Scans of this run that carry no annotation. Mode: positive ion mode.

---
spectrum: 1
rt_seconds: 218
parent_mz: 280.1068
peaks:
  280.1064: 100
  237.1192: 4
  236.1181: 27
  234.0977: 4
  216.1200: 8
  207.0934: 10
  195.0884: 9
  144.0450: 7
  133.0778: 10
  131.0598: 7
  120.0791: 9
  106.0641: 6
  104.0463: 5

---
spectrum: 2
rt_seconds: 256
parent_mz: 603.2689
peaks:
  433.1721: 5
  417.1685: 6
  416.1675: 23
  415.1609: 100
  264.0829: 5
  263.0780: 35
  247.0749: 6
  246.0727: 14
  245.0685: 57
  227.0590: 40

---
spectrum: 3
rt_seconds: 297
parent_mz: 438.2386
peaks:
  438.2389: 18
  278.1287: 6
  268.1343: 4
  267.1306: 18
  266.1271: 100
  195.0905: 10
  180.1371: 3
  149.0753: 4

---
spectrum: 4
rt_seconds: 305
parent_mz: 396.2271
peaks:
  396.2281: 100
  394.2121: 45
  379.2195: 7
  378.2174: 18
  377.2052: 4
  366.2048: 3
  255.1418: 4
  212.1189: 7
  196.0941: 3
  195.0908: 19
  173.1377: 6
  172.1314: 12
  170.1158: 3
  155.1211: 3
  154.1215: 13
  119.0584: 10
  106.0643: 36

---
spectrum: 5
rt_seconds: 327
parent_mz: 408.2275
peaks:
  408.2283: 100
  391.2147: 6
  390.2170: 9
  380.2306: 4
  196.0937: 6
  195.0899: 48
  187.1528: 3
  186.1481: 25
  169.1402: 4
  168.1370: 50
  151.1112: 4
  123.1167: 3

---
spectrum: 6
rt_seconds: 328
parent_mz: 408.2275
peaks:
  408.2273: 100
  391.2235: 5
  390.2190: 10
  252.1119: 3
  196.0898: 7
  195.0909: 53
  187.1523: 7
  186.1478: 32
  169.1396: 10
  168.1372: 56
  133.1011: 3
  123.1134: 5

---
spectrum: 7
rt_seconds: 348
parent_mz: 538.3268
peaks:
  538.3289: 100
  212.1196: 7
  196.0946: 5
  195.0897: 12
  172.1333: 28
  154.1226: 10

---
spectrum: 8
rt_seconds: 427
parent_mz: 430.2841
peaks:
  430.2857: 8
  359.1352: 4
  342.1374: 5
  341.1294: 8
  323.1175: 9
  305.1091: 5
  220.1767: 16
  219.1731: 100
  213.1217: 7
  212.1164: 40
  203.1409: 11
  195.0898: 5
  172.9404: 4
  154.9314: 5
  136.9192: 10
  119.0595: 5

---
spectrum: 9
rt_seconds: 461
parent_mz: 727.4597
peaks:
  727.4644: 100
  475.8386: 4
  453.8157: 7

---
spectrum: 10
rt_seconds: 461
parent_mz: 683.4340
peaks:
  683.4340: 100
  454.3210: 5

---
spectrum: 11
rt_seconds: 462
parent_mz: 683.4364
peaks:
  683.4327: 100
  541.8837: 4
  519.8632: 3
  475.8389: 6
  453.8237: 4

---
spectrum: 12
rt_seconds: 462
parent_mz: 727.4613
peaks:
  727.4598: 100
  726.9985: 7

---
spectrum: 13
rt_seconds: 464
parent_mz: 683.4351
peaks:
  683.4323: 100
  564.3931: 2
  519.8629: 2
  475.8342: 3

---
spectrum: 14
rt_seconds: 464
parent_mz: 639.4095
peaks:
  639.4075: 100
  513.2566: 3
  454.3343: 2
  431.8151: 2
  294.3151: 3

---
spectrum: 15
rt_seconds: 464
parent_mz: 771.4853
peaks:
  771.4864: 100
  769.3482: 6
  399.1811: 10

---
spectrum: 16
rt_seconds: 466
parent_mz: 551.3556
peaks:
  551.3556: 100
  289.1419: 3

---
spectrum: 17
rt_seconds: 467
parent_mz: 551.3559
peaks:
  551.3557: 100
  518.3462: 3
  431.8113: 3
  425.2129: 3
  410.3128: 3

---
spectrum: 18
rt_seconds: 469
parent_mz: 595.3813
peaks:
  595.3787: 100
  593.3691: 5

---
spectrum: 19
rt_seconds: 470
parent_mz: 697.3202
peaks:
  697.3199: 100
  177.1166: 5

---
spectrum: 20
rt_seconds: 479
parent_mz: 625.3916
peaks:
  625.3930: 100
  291.2379: 2
  155.0656: 2
  121.0661: 2

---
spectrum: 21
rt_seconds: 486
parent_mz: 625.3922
peaks:
  625.3916: 100

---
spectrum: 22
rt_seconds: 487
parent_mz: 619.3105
peaks:
  619.3107: 100
  617.3713: 2
  500.3618: 3
  499.3607: 6
  277.2140: 3
  233.1920: 2
  177.1131: 5
  147.0777: 3
  133.0847: 6

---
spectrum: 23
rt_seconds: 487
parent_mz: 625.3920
peaks:
  625.3917: 100
  622.3423: 5
  133.0848: 5

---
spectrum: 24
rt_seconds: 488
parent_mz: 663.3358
peaks:
  663.3372: 100
  661.3799: 2
  544.3873: 3
  543.3863: 4

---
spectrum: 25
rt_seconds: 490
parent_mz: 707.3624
peaks:
  707.3616: 100
  607.4247: 5
  605.4266: 5
  587.4017: 5
  291.2327: 4

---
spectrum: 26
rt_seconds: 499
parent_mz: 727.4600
peaks:
  727.4599: 100

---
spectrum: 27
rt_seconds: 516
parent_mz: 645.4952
peaks:
  627.4639: 43
  305.2477: 93
  301.2694: 31
  261.2194: 74
  257.2480: 55
  221.1375: 38
  177.1102: 72
  169.1939: 27
  133.0845: 100

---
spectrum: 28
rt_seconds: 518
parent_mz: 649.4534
peaks:
  649.4474: 100
  647.0704: 8
  646.7354: 9
  632.4409: 9
  631.4346: 15
  491.2863: 17
  306.2473: 12
  305.2458: 44
  262.2234: 8
  261.2162: 22
  211.1339: 6
  209.1164: 7
  177.1120: 16
  165.0907: 23
  163.1082: 6
  149.0933: 8
  147.0823: 7
  133.0842: 24
  121.0654: 12

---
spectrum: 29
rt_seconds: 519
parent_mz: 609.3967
peaks:
  609.3956: 100
  607.4337: 2
  607.3491: 2
  606.4305: 9
  532.4014: 1
  531.3854: 3
  509.2781: 2

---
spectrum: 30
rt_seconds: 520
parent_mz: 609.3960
peaks:
  609.3963: 100
  607.4230: 1
  607.3419: 2
  606.4333: 3
  531.3782: 2
  509.2709: 1
  469.2398: 1

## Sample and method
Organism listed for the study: Homo sapiens
Instrument: maXis
Preparation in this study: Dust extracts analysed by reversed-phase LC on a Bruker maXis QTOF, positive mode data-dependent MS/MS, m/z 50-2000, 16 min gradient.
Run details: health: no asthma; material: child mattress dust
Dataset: Mattress Dust
MassIVE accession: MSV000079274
